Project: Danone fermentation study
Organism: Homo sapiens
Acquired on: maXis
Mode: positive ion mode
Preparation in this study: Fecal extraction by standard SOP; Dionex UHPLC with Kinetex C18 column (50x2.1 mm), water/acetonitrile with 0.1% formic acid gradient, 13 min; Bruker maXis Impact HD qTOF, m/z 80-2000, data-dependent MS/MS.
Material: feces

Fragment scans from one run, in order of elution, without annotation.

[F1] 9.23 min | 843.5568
BEGIN PEAKS
81.031 : 4
87.045 : 14
99.079 : 5
117.088 : 3
200.122 : 4
203.128 : 2
229.148 : 3
258.163 : 3
316.203 : 2
337.109 : 2
475.286 : 5
527.417 : 2
533.327 : 4
591.366 : 2
792.056 : 3
820.560 : 8
821.054 : 7
821.559 : 6
839.567 : 4
839.620 : 3
840.569 : 3
840.639 : 2
840.699 : 2
841.082 : 27
841.228 : 4
841.583 : 39
841.911 : 4
843.560 : 100
END PEAKS

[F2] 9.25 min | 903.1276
BEGIN PEAKS
87.041 : 5
117.089 : 4
133.098 : 2
175.132 : 3
210.966 : 2
337.130 : 2
389.242 : 3
393.262 : 2
563.373 : 4
587.565 : 3
621.410 : 3
622.420 : 3
623.249 : 3
679.454 : 2
795.523 : 3
853.595 : 3
873.617 : 2
874.108 : 5
874.596 : 2
899.669 : 12
899.942 : 5
899.992 : 2
900.155 : 20
900.255 : 2
900.647 : 22
901.147 : 15
901.617 : 28
903.124 : 100
END PEAKS

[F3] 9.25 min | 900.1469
BEGIN PEAKS
101.069 : 32
101.091 : 17
117.092 : 55
157.124 : 21
175.133 : 43
188.120 : 14
195.150 : 12
235.166 : 17
386.191 : 13
505.337 : 24
561.356 : 16
583.376 : 14
588.576 : 22
603.396 : 17
621.418 : 28
679.463 : 21
735.495 : 17
737.488 : 25
759.481 : 12
795.536 : 19
841.559 : 16
854.607 : 15
873.597 : 20
874.108 : 18
897.576 : 20
897.662 : 70
898.179 : 15
900.159 : 100
END PEAKS

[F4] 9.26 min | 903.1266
BEGIN PEAKS
87.046 : 3
117.091 : 5
186.124 : 3
206.137 : 2
233.174 : 2
389.246 : 3
445.266 : 2
447.291 : 4
505.333 : 3
563.371 : 2
565.433 : 2
621.423 : 3
622.420 : 3
679.458 : 2
737.509 : 4
738.493 : 2
795.552 : 2
853.582 : 2
898.984 : 2
899.285 : 2
899.533 : 2
899.659 : 7
900.074 : 2
900.143 : 19
900.644 : 17
901.150 : 11
901.614 : 19
903.127 : 100
END PEAKS

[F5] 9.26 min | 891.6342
BEGIN PEAKS
87.047 : 18
101.098 : 20
115.076 : 21
117.090 : 100
118.093 : 18
157.118 : 23
175.132 : 63
186.124 : 32
215.146 : 33
233.177 : 36
244.172 : 34
273.188 : 51
291.219 : 39
302.208 : 26
331.228 : 26
389.255 : 24
447.292 : 20
505.341 : 31
563.375 : 50
621.415 : 32
679.460 : 34
738.520 : 18
795.533 : 22
887.602 : 24
888.624 : 22
889.105 : 16
889.666 : 99
891.641 : 40
END PEAKS

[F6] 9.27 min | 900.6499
BEGIN PEAKS
87.044 : 28
99.080 : 34
101.088 : 15
115.080 : 15
175.131 : 27
233.172 : 15
313.196 : 23
389.247 : 24
447.289 : 35
506.338 : 17
563.377 : 43
585.494 : 15
587.553 : 22
619.404 : 20
621.441 : 24
622.415 : 14
737.495 : 27
738.505 : 20
795.535 : 25
796.548 : 26
815.555 : 14
853.588 : 23
897.669 : 41
898.165 : 17
898.610 : 28
898.669 : 25
899.139 : 25
900.645 : 100
END PEAKS

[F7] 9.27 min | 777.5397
BEGIN PEAKS
81.031 : 7
87.041 : 8
99.080 : 5
117.091 : 4
132.098 : 4
157.124 : 5
200.123 : 6
215.154 : 5
229.141 : 5
233.169 : 6
235.162 : 6
239.146 : 4
244.164 : 4
370.265 : 6
443.283 : 4
501.290 : 4
553.322 : 4
607.526 : 4
610.446 : 5
677.451 : 5
757.548 : 4
773.548 : 9
773.608 : 11
773.846 : 5
774.545 : 5
775.061 : 32
775.564 : 26
777.536 : 100
END PEAKS

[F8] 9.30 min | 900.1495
BEGIN PEAKS
81.032 : 9
99.082 : 7
115.076 : 8
117.090 : 23
175.132 : 23
186.124 : 8
233.173 : 8
360.246 : 9
389.252 : 17
429.284 : 6
447.291 : 19
505.337 : 17
561.361 : 8
563.376 : 16
564.379 : 10
621.422 : 19
622.427 : 10
679.455 : 24
680.463 : 7
737.503 : 19
738.505 : 7
795.544 : 13
853.588 : 21
854.592 : 8
896.724 : 6
897.664 : 11
898.175 : 14
900.147 : 100
END PEAKS

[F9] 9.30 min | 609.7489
BEGIN PEAKS
81.030 : 6
115.079 : 3
117.091 : 8
175.131 : 8
186.125 : 4
197.112 : 3
206.142 : 3
215.146 : 3
244.167 : 7
247.836 : 4
267.177 : 4
273.184 : 4
302.214 : 5
305.870 : 3
331.216 : 5
389.246 : 6
438.288 : 3
447.295 : 5
448.303 : 3
468.308 : 3
525.357 : 3
563.375 : 3
606.448 : 4
607.460 : 3
608.086 : 4
609.749 : 100
END PEAKS

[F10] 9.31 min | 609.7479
BEGIN PEAKS
81.031 : 6
99.080 : 5
115.073 : 3
175.134 : 8
186.119 : 2
215.149 : 5
233.174 : 4
243.154 : 2
244.172 : 4
247.827 : 4
248.168 : 4
267.177 : 10
273.190 : 3
273.699 : 3
286.860 : 3
331.214 : 4
351.226 : 3
380.247 : 3
388.252 : 3
389.252 : 4
409.262 : 4
447.289 : 3
467.307 : 3
496.336 : 4
503.320 : 3
563.377 : 3
607.439 : 3
609.752 : 100
END PEAKS

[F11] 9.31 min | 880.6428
BEGIN PEAKS
87.045 : 27
99.079 : 30
101.096 : 32
108.087 : 48
115.075 : 30
117.090 : 100
146.114 : 16
157.123 : 28
159.138 : 18
175.133 : 83
176.135 : 12
195.148 : 13
204.156 : 45
227.202 : 15
233.175 : 94
262.195 : 38
291.215 : 55
291.720 : 19
320.236 : 17
321.242 : 13
349.261 : 23
407.302 : 14
445.331 : 14
541.389 : 14
795.552 : 15
877.635 : 16
878.625 : 27
879.128 : 16
END PEAKS

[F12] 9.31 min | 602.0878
BEGIN PEAKS
81.031 : 81
115.075 : 48
117.091 : 76
157.124 : 70
175.133 : 79
186.123 : 41
215.147 : 86
233.176 : 45
247.826 : 57
267.177 : 69
272.178 : 38
273.188 : 52
302.210 : 63
311.229 : 34
313.199 : 37
319.187 : 100
365.140 : 37
380.249 : 45
389.254 : 75
390.253 : 36
408.268 : 40
409.259 : 38
438.287 : 69
447.296 : 89
505.334 : 53
599.421 : 45
599.469 : 38
599.498 : 35
END PEAKS

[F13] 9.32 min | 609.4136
BEGIN PEAKS
81.030 : 4
101.095 : 2
115.075 : 3
117.091 : 5
157.105 : 2
157.122 : 2
175.135 : 4
186.124 : 7
215.144 : 3
244.167 : 2
247.828 : 7
248.164 : 2
267.179 : 5
272.180 : 2
273.186 : 5
302.206 : 3
305.868 : 3
306.205 : 3
313.196 : 2
389.254 : 2
409.280 : 2
438.287 : 2
447.295 : 2
505.335 : 3
563.377 : 3
607.465 : 2
607.755 : 2
609.413 : 100
END PEAKS

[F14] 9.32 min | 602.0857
BEGIN PEAKS
81.031 : 32
81.071 : 26
99.080 : 69
115.075 : 59
117.090 : 61
175.131 : 69
185.118 : 30
186.124 : 58
215.147 : 32
244.164 : 25
247.830 : 100
267.179 : 81
273.189 : 69
302.207 : 34
331.235 : 29
389.249 : 67
409.268 : 34
438.288 : 58
438.797 : 33
447.295 : 79
467.311 : 35
496.326 : 35
505.338 : 51
561.359 : 31
563.366 : 27
599.428 : 65
599.730 : 34
600.430 : 40
END PEAKS

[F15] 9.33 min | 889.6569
BEGIN PEAKS
99.080 : 37
101.096 : 40
115.074 : 32
117.092 : 100
157.106 : 25
157.121 : 45
175.133 : 77
186.124 : 34
215.146 : 50
233.175 : 65
244.166 : 44
273.188 : 75
302.208 : 59
331.228 : 39
360.250 : 37
389.252 : 33
447.293 : 44
505.336 : 47
563.380 : 44
621.417 : 52
679.464 : 47
737.501 : 57
795.547 : 52
853.590 : 29
886.601 : 25
887.602 : 67
888.105 : 63
889.661 : 34
END PEAKS

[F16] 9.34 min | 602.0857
BEGIN PEAKS
81.031 : 69
99.081 : 41
115.077 : 30
117.090 : 100
157.121 : 32
175.133 : 63
186.123 : 75
215.145 : 53
233.173 : 48
244.167 : 31
247.831 : 46
248.164 : 35
267.179 : 59
273.190 : 56
313.193 : 26
371.239 : 41
380.252 : 31
389.254 : 67
409.265 : 47
438.287 : 50
443.351 : 38
447.290 : 70
467.306 : 59
487.328 : 27
505.329 : 38
563.379 : 33
599.433 : 93
600.422 : 48
END PEAKS

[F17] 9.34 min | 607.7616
BEGIN PEAKS
81.031 : 48
99.082 : 29
117.091 : 42
157.101 : 51
186.124 : 82
215.147 : 71
233.173 : 36
247.830 : 67
255.160 : 26
267.179 : 64
273.181 : 40
302.208 : 44
322.211 : 26
351.226 : 38
380.254 : 34
389.256 : 55
409.271 : 44
447.293 : 100
467.307 : 30
496.837 : 27
505.334 : 61
506.337 : 29
545.359 : 33
563.380 : 46
583.385 : 30
605.451 : 41
607.760 : 28
END PEAKS

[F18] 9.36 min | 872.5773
BEGIN PEAKS
81.031 : 3
87.044 : 15
99.083 : 5
101.094 : 3
115.075 : 5
117.090 : 3
145.087 : 4
157.122 : 3
175.135 : 4
203.126 : 3
207.124 : 2
229.141 : 6
258.160 : 4
287.184 : 3
417.247 : 4
475.285 : 3
533.318 : 2
593.268 : 3
692.666 : 2
710.650 : 3
711.675 : 4
765.499 : 3
849.572 : 10
850.078 : 6
850.575 : 6
870.101 : 35
870.602 : 38
872.580 : 100
END PEAKS

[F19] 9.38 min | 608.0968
BEGIN PEAKS
81.032 : 97
99.079 : 35
101.097 : 39
117.091 : 100
157.123 : 39
175.133 : 42
186.125 : 75
215.146 : 46
228.817 : 38
233.173 : 34
244.166 : 50
247.830 : 78
248.164 : 62
267.179 : 53
273.189 : 35
286.858 : 40
302.208 : 43
305.870 : 54
306.209 : 39
325.219 : 65
331.219 : 30
351.225 : 31
389.247 : 49
409.265 : 63
438.286 : 48
447.295 : 69
505.340 : 79
563.372 : 49
END PEAKS

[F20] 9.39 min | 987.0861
BEGIN PEAKS
175.140 : 1
665.604 : 1
901.149 : 2
901.614 : 4
902.120 : 4
902.496 : 2
902.625 : 94
903.126 : 100
903.465 : 1
903.628 : 57
904.031 : 1
904.134 : 20
904.632 : 7
905.124 : 3
982.624 : 1
984.699 : 3
END PEAKS

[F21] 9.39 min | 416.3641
BEGIN PEAKS
80.950 : 2
83.083 : 1
95.086 : 1
101.071 : 2
111.026 : 1
122.072 : 3
123.082 : 4
123.116 : 2
138.063 : 1
149.026 : 1
150.070 : 10
151.075 : 49
152.080 : 7
162.132 : 1
163.077 : 3
164.080 : 1
165.098 : 2
174.107 : 1
175.076 : 2
177.089 : 2
191.108 : 11
192.110 : 3
205.122 : 4
233.139 : 1
284.177 : 2
360.747 : 1
387.338 : 2
416.364 : 100
END PEAKS

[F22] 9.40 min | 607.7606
BEGIN PEAKS
81.033 : 53
99.080 : 70
117.090 : 55
157.103 : 34
157.124 : 46
175.132 : 29
186.122 : 84
215.143 : 33
233.178 : 48
244.163 : 54
247.833 : 51
248.164 : 33
267.178 : 100
273.183 : 39
306.206 : 34
331.210 : 34
380.251 : 33
389.255 : 64
409.270 : 46
438.288 : 39
447.292 : 82
467.306 : 30
467.815 : 36
505.333 : 44
563.376 : 55
604.415 : 29
605.419 : 36
607.756 : 29
END PEAKS

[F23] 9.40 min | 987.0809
BEGIN PEAKS
115.075 : 1
293.209 : 1
337.105 : 1
901.607 : 4
901.661 : 3
901.848 : 1
902.117 : 3
902.627 : 100
903.128 : 90
903.484 : 2
903.630 : 47
904.131 : 20
904.362 : 1
904.630 : 7
905.129 : 2
905.151 : 2
964.103 : 1
982.626 : 2
983.703 : 1
984.738 : 1
END PEAKS

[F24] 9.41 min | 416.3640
BEGIN PEAKS
85.100 : 1
94.073 : 1
101.072 : 1
117.922 : 2
122.071 : 1
123.078 : 3
135.077 : 2
147.078 : 1
147.115 : 1
150.069 : 8
150.100 : 1
151.076 : 28
152.083 : 6
153.084 : 2
163.080 : 1
171.105 : 1
177.094 : 2
191.106 : 14
205.121 : 5
238.137 : 1
261.184 : 1
284.244 : 1
315.202 : 2
360.303 : 1
373.316 : 2
397.349 : 2
413.326 : 1
416.364 : 100
END PEAKS

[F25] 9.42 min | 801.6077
BEGIN PEAKS
87.040 : 4
99.078 : 5
124.083 : 4
163.076 : 4
175.140 : 3
215.158 : 4
227.198 : 10
235.133 : 3
244.165 : 4
331.226 : 3
430.280 : 3
443.246 : 3
454.261 : 3
485.319 : 3
624.481 : 3
630.485 : 2
719.490 : 3
729.527 : 3
795.580 : 4
797.534 : 12
797.656 : 7
798.556 : 6
798.665 : 8
799.522 : 6
799.584 : 6
799.630 : 8
800.039 : 4
801.605 : 100
END PEAKS

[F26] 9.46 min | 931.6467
BEGIN PEAKS
87.043 : 3
99.081 : 3
117.073 : 2
117.088 : 3
365.136 : 2
387.234 : 2
389.241 : 4
418.292 : 2
505.326 : 2
563.396 : 2
621.418 : 4
679.448 : 2
777.536 : 2
795.541 : 3
844.065 : 3
844.565 : 2
872.616 : 2
903.131 : 2
911.627 : 3
921.171 : 4
927.597 : 2
928.111 : 2
928.188 : 3
928.541 : 3
928.655 : 7
929.171 : 22
929.665 : 26
931.644 : 100
END PEAKS

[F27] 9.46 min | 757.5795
BEGIN PEAKS
81.031 : 3
87.044 : 6
99.080 : 7
101.069 : 6
101.096 : 3
115.077 : 3
117.090 : 6
175.133 : 8
186.124 : 4
203.125 : 4
227.200 : 7
233.177 : 9
351.230 : 5
380.248 : 4
395.368 : 3
445.248 : 4
496.328 : 3
496.831 : 3
505.328 : 5
525.344 : 3
545.368 : 3
679.459 : 3
753.568 : 3
753.617 : 6
754.519 : 6
755.043 : 3
755.544 : 5
757.578 : 100
END PEAKS

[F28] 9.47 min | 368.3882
BEGIN PEAKS
79.051 : 1
88.076 : 1
101.076 : 2
124.111 : 1
149.135 : 1
153.032 : 1
172.172 : 1
177.113 : 1
186.187 : 4
190.018 : 2
190.894 : 1
221.156 : 2
245.114 : 1
269.018 : 1
270.287 : 1
278.219 : 1
309.164 : 1
330.124 : 1
331.188 : 1
337.205 : 1
340.350 : 1
342.098 : 1
350.248 : 1
365.115 : 1
366.082 : 1
366.139 : 28
366.266 : 1
368.388 : 100
END PEAKS

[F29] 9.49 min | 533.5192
BEGIN PEAKS
83.103 : 2
113.083 : 1
115.078 : 2
131.108 : 1
149.158 : 1
164.157 : 1
165.193 : 2
217.159 : 1
249.194 : 90
250.197 : 12
251.199 : 4
264.317 : 2
281.099 : 1
281.351 : 5
282.334 : 22
283.348 : 2
297.138 : 1
310.376 : 2
341.149 : 2
419.301 : 1
486.040 : 2
497.366 : 1
530.450 : 4
530.956 : 3
531.358 : 2
531.405 : 2
531.480 : 11
533.519 : 100
END PEAKS

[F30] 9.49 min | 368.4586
BEGIN PEAKS
79.070 : 5
89.091 : 7
102.109 : 5
107.106 : 7
127.095 : 5
130.146 : 3
135.144 : 4
157.128 : 4
159.996 : 4
163.028 : 5
163.145 : 4
169.121 : 3
172.207 : 5
192.149 : 3
243.141 : 5
254.293 : 5
286.351 : 4
306.841 : 3
312.384 : 4
350.396 : 5
350.435 : 4
353.296 : 5
366.027 : 6
366.132 : 5
366.156 : 7
366.211 : 100
366.445 : 6
END PEAKS

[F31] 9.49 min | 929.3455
BEGIN PEAKS
99.101 : 9
117.113 : 20
175.166 : 9
233.223 : 9
273.239 : 8
389.326 : 15
447.379 : 12
505.425 : 17
561.468 : 7
563.487 : 28
564.486 : 6
621.536 : 17
622.536 : 11
679.584 : 18
680.597 : 8
737.639 : 22
738.643 : 8
795.702 : 15
853.756 : 11
854.753 : 7
911.803 : 10
922.368 : 7
925.801 : 8
926.812 : 8
926.867 : 22
927.371 : 17
927.822 : 11
929.346 : 100
END PEAKS

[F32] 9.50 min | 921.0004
BEGIN PEAKS
87.078 : 24
99.118 : 41
101.135 : 39
115.118 : 41
117.136 : 80
157.180 : 26
175.199 : 100
186.195 : 32
215.227 : 57
233.262 : 74
244.258 : 62
273.290 : 67
302.324 : 40
302.824 : 22
331.357 : 35
360.386 : 21
447.466 : 21
505.521 : 28
563.597 : 23
621.654 : 33
679.716 : 27
737.780 : 33
795.844 : 31
853.916 : 20
916.967 : 65
917.475 : 66
917.974 : 51
921.008 : 23
END PEAKS

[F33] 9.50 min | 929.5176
BEGIN PEAKS
81.062 : 8
99.118 : 5
101.135 : 5
115.119 : 12
117.135 : 15
157.181 : 8
175.198 : 7
215.229 : 7
233.264 : 15
389.397 : 12
447.461 : 16
505.528 : 16
563.585 : 10
621.653 : 14
679.723 : 20
680.719 : 12
735.769 : 6
737.780 : 19
795.848 : 16
796.855 : 7
853.907 : 8
911.977 : 9
925.976 : 8
926.036 : 6
927.049 : 7
927.544 : 14
928.000 : 8
929.520 : 100
END PEAKS

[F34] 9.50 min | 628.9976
BEGIN PEAKS
81.062 : 6
117.136 : 3
157.164 : 2
175.203 : 4
185.189 : 2
186.197 : 6
215.225 : 3
244.254 : 3
247.923 : 4
267.278 : 3
273.292 : 2
273.795 : 2
317.294 : 3
325.324 : 5
351.357 : 3
408.919 : 4
409.917 : 3
438.454 : 4
445.454 : 2
447.461 : 4
487.512 : 3
505.529 : 3
563.588 : 4
621.657 : 4
622.683 : 2
625.734 : 4
626.736 : 5
628.999 : 100
END PEAKS

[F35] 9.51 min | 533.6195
BEGIN PEAKS
97.101 : 2
123.161 : 1
135.167 : 2
137.159 : 2
141.142 : 1
195.020 : 2
219.245 : 1
220.257 : 1
249.189 : 2
249.241 : 66
250.241 : 6
251.146 : 2
263.296 : 2
274.914 : 2
279.239 : 2
315.393 : 1
337.236 : 2
355.305 : 1
363.308 : 4
389.297 : 1
488.175 : 1
493.577 : 2
518.691 : 2
530.617 : 2
531.017 : 1
531.533 : 5
531.594 : 15
533.618 : 100
END PEAKS

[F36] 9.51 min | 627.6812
BEGIN PEAKS
81.061 : 37
99.118 : 27
101.134 : 19
117.135 : 41
157.161 : 23
186.195 : 67
215.227 : 37
233.265 : 20
244.257 : 26
247.918 : 42
248.254 : 33
267.280 : 68
273.287 : 29
302.322 : 18
306.325 : 36
313.317 : 20
325.335 : 20
345.335 : 18
389.404 : 22
447.465 : 49
467.477 : 23
503.509 : 27
505.521 : 30
563.598 : 19
621.658 : 49
622.345 : 20
622.668 : 19
625.735 : 100
END PEAKS

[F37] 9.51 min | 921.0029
BEGIN PEAKS
87.077 : 30
99.118 : 48
101.134 : 54
115.119 : 39
117.136 : 93
157.182 : 36
175.199 : 80
186.194 : 34
215.227 : 61
233.262 : 52
244.259 : 50
273.290 : 56
273.793 : 41
302.322 : 65
331.353 : 42
360.388 : 33
389.409 : 37
447.466 : 31
563.592 : 34
621.652 : 42
679.716 : 36
737.783 : 46
795.843 : 34
853.909 : 33
916.970 : 73
917.473 : 100
917.974 : 65
918.478 : 31
END PEAKS

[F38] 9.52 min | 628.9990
BEGIN PEAKS
81.063 : 3
87.077 : 2
99.118 : 4
117.135 : 7
157.179 : 2
175.201 : 3
186.195 : 5
215.228 : 4
233.262 : 2
244.256 : 2
247.927 : 4
267.276 : 4
305.986 : 2
325.345 : 4
325.680 : 2
331.339 : 3
344.697 : 3
389.397 : 4
409.417 : 2
447.458 : 4
467.492 : 2
496.515 : 2
505.534 : 3
563.595 : 2
621.653 : 4
625.737 : 4
626.730 : 2
628.999 : 100
END PEAKS

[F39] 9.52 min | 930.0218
BEGIN PEAKS
99.118 : 13
117.135 : 13
175.200 : 10
233.264 : 11
302.322 : 7
331.331 : 7
389.402 : 8
445.449 : 6
447.464 : 17
505.523 : 16
506.538 : 6
563.591 : 18
621.652 : 20
679.715 : 30
680.722 : 9
737.775 : 16
738.784 : 7
795.852 : 16
796.848 : 9
853.906 : 14
854.918 : 6
911.973 : 10
927.054 : 13
927.541 : 13
928.006 : 8
928.053 : 8
928.511 : 16
930.023 : 100
END PEAKS

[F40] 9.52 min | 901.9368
BEGIN PEAKS
87.077 : 14
99.120 : 2
157.182 : 3
175.199 : 3
203.203 : 3
233.260 : 2
241.194 : 2
244.259 : 2
258.264 : 2
261.267 : 3
563.597 : 2
621.652 : 3
849.906 : 2
853.908 : 2
878.925 : 13
879.433 : 7
879.932 : 2
880.443 : 2
898.004 : 4
899.285 : 2
899.463 : 26
899.621 : 4
899.812 : 2
899.884 : 2
899.963 : 33
900.264 : 2
900.381 : 2
901.942 : 100
END PEAKS

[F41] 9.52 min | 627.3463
BEGIN PEAKS
81.063 : 77
99.117 : 95
101.134 : 43
117.136 : 71
175.201 : 93
186.194 : 100
215.226 : 63
233.264 : 85
247.926 : 93
248.259 : 35
267.278 : 89
305.991 : 50
306.322 : 34
325.342 : 42
344.701 : 49
364.054 : 33
364.396 : 37
371.375 : 47
380.391 : 34
389.399 : 97
438.454 : 68
447.468 : 73
467.485 : 39
505.527 : 41
563.587 : 75
621.655 : 65
622.669 : 38
625.737 : 90
END PEAKS

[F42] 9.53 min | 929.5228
BEGIN PEAKS
99.118 : 7
117.135 : 12
157.183 : 6
175.200 : 7
186.196 : 6
215.228 : 6
233.265 : 5
302.324 : 6
389.397 : 6
447.460 : 12
505.529 : 10
561.576 : 5
563.590 : 14
621.653 : 14
622.656 : 6
679.721 : 13
680.722 : 9
737.782 : 16
738.784 : 7
795.845 : 18
796.851 : 6
853.913 : 9
854.908 : 6
911.972 : 8
920.999 : 5
927.044 : 12
927.539 : 9
929.521 : 100
END PEAKS

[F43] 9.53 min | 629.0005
BEGIN PEAKS
99.118 : 2
115.118 : 2
117.135 : 4
186.196 : 4
215.225 : 2
228.901 : 2
247.927 : 2
267.280 : 3
273.286 : 2
305.990 : 4
313.317 : 2
317.293 : 2
389.402 : 3
409.422 : 2
409.925 : 2
429.449 : 2
438.453 : 3
438.959 : 2
447.466 : 4
467.488 : 4
505.528 : 4
563.598 : 3
564.598 : 2
603.639 : 2
621.656 : 6
625.740 : 4
626.666 : 2
628.999 : 100
END PEAKS

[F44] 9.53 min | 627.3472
BEGIN PEAKS
81.063 : 39
99.118 : 64
117.134 : 95
157.166 : 37
157.181 : 47
175.199 : 45
186.195 : 88
215.226 : 59
244.260 : 45
247.924 : 98
267.276 : 56
273.290 : 95
305.987 : 38
317.291 : 56
325.341 : 47
389.403 : 51
409.422 : 51
438.453 : 42
438.962 : 52
447.465 : 88
467.485 : 56
496.522 : 37
505.524 : 100
563.594 : 91
564.597 : 37
621.656 : 73
622.654 : 48
625.723 : 89
END PEAKS

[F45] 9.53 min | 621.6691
BEGIN PEAKS
81.062 : 47
99.117 : 40
101.135 : 25
115.118 : 28
117.136 : 100
175.200 : 71
186.192 : 69
215.228 : 31
228.904 : 26
233.263 : 30
244.261 : 44
247.923 : 60
273.290 : 58
302.324 : 27
380.393 : 56
380.895 : 31
389.403 : 40
409.425 : 60
438.458 : 43
447.464 : 70
467.487 : 42
505.530 : 56
563.587 : 32
618.979 : 50
619.316 : 55
619.605 : 58
619.643 : 45
619.684 : 43
END PEAKS

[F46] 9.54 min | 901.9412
BEGIN PEAKS
81.062 : 3
87.077 : 14
99.120 : 2
101.134 : 2
115.119 : 2
175.197 : 2
203.207 : 4
215.224 : 2
229.232 : 2
233.261 : 2
258.265 : 2
287.795 : 2
319.338 : 2
371.379 : 2
475.466 : 2
533.530 : 2
621.659 : 2
853.914 : 2
878.936 : 7
879.433 : 9
880.441 : 2
897.994 : 3
899.013 : 2
899.289 : 2
899.464 : 20
899.965 : 24
900.305 : 2
901.941 : 100
END PEAKS

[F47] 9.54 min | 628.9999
BEGIN PEAKS
81.062 : 3
99.118 : 4
101.135 : 2
117.136 : 4
157.180 : 2
175.200 : 2
186.195 : 4
215.227 : 3
233.264 : 2
244.257 : 3
247.924 : 4
267.279 : 3
273.286 : 2
305.987 : 3
317.294 : 2
345.029 : 2
380.391 : 2
389.399 : 3
409.423 : 3
438.458 : 2
447.464 : 3
467.481 : 2
505.527 : 2
563.594 : 3
621.653 : 2
625.739 : 3
627.347 : 2
629.001 : 100
END PEAKS

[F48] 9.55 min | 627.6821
BEGIN PEAKS
81.062 : 69
99.119 : 71
115.119 : 30
117.135 : 84
157.181 : 27
175.198 : 33
186.195 : 58
215.226 : 52
233.261 : 33
244.258 : 58
247.924 : 93
267.281 : 52
273.289 : 30
286.967 : 32
317.294 : 73
325.679 : 30
345.335 : 28
389.400 : 54
409.419 : 34
409.928 : 27
438.457 : 32
447.463 : 76
496.517 : 37
505.533 : 59
563.593 : 53
621.659 : 57
622.659 : 31
625.740 : 100
END PEAKS

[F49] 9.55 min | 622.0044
BEGIN PEAKS
81.062 : 73
101.135 : 33
117.137 : 64
175.200 : 69
186.195 : 41
215.228 : 52
228.903 : 42
233.263 : 45
244.259 : 48
247.925 : 62
248.260 : 56
267.280 : 48
286.969 : 43
302.324 : 33
331.344 : 51
380.392 : 53
389.400 : 45
409.423 : 95
438.453 : 56
438.954 : 48
447.464 : 75
467.487 : 47
497.020 : 36
505.524 : 97
563.586 : 45
618.986 : 59
619.602 : 100
619.667 : 64
END PEAKS

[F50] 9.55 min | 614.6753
BEGIN PEAKS
81.062 : 22
87.077 : 24
99.118 : 21
108.127 : 60
115.121 : 17
117.135 : 100
137.159 : 44
157.182 : 15
166.192 : 22
175.200 : 90
177.190 : 15
186.196 : 19
195.876 : 17
215.233 : 20
224.256 : 17
233.266 : 29
234.269 : 13
333.334 : 35
389.396 : 26
445.450 : 15
447.464 : 27
448.466 : 15
505.529 : 30
563.592 : 22
611.626 : 27
611.696 : 24
612.648 : 15
612.704 : 17
END PEAKS

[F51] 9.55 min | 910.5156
BEGIN PEAKS
87.076 : 31
99.119 : 22
101.135 : 24
108.126 : 36
115.118 : 41
117.135 : 100
137.161 : 24
157.182 : 14
159.199 : 23
166.192 : 16
175.201 : 79
176.202 : 8
195.222 : 14
204.232 : 20
233.263 : 58
233.763 : 14
251.274 : 9
262.295 : 51
262.797 : 10
291.326 : 51
320.357 : 11
349.386 : 18
367.405 : 14
378.428 : 9
425.474 : 9
907.942 : 9
908.020 : 9
908.467 : 10
END PEAKS
